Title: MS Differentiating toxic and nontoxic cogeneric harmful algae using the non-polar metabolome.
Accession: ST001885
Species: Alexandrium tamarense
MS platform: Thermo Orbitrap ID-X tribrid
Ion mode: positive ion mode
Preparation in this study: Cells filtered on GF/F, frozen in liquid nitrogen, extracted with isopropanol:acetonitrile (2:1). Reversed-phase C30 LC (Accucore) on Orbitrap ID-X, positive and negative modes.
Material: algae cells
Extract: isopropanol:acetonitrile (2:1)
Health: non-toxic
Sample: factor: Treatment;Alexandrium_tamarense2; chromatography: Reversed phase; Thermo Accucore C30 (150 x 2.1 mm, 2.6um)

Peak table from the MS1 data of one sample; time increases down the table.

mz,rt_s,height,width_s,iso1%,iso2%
517.386,144,6.4e5,14,-,-
403.318,144,6.4e5,4,-,-
173.449,144,6.1e5,10,-,-
493.425,144,5.9e5,4,-,-
708.543,145,4.3e6,3,-,-
685.578,145,2.9e6,3,-,-
713.511,145,2.7e6,3,49,-
475.376,145,2.6e6,4,33,-
815.527,145,2.2e6,3,38,-
703.588,145,2.2e6,3,-,-
374.307,145,2.0e6,3,22,19
313.274,145,1.6e6,4,-,-
631.439,145,1.5e6,2,-,-
705.434,145,1.4e6,3,39,-
683.544,145,1.3e6,2,-,-
846.536,145,1.2e6,4,-,-
559.433,145,1.2e6,6,34,-
348.311,145,1.2e6,3,-,-
291.232,145,1.1e6,4,-,-
850.498,145,1.1e6,3,43,-
589.444,145,1.0e6,4,-,-
1360.070,145,1.0e6,2,52,-
575.428,145,1.0e6,4,-,-
832.594,145,1.0e6,4,63,-
479.334,145,9.9e5,3,-,-
338.342,145,9.3e5,14,-,-
533.255,145,8.2e5,4,-,-
864.583,145,8.2e5,6,-,-
603.460,145,8.1e5,3,-,-
712.430,145,7.9e5,3,-,-
547.433,145,7.8e5,4,-,-
561.449,145,6.9e5,4,-,-
613.352,145,6.9e5,6,-,-
379.263,145,6.7e5,3,-,-
373.311,145,6.5e5,3,-,-
517.423,145,6.3e5,3,-,-
505.386,145,6.3e5,3,-,-
591.423,145,6.2e5,5,-,-
712.515,145,6.0e5,6,-,-
921.590,145,5.9e5,2,-,-
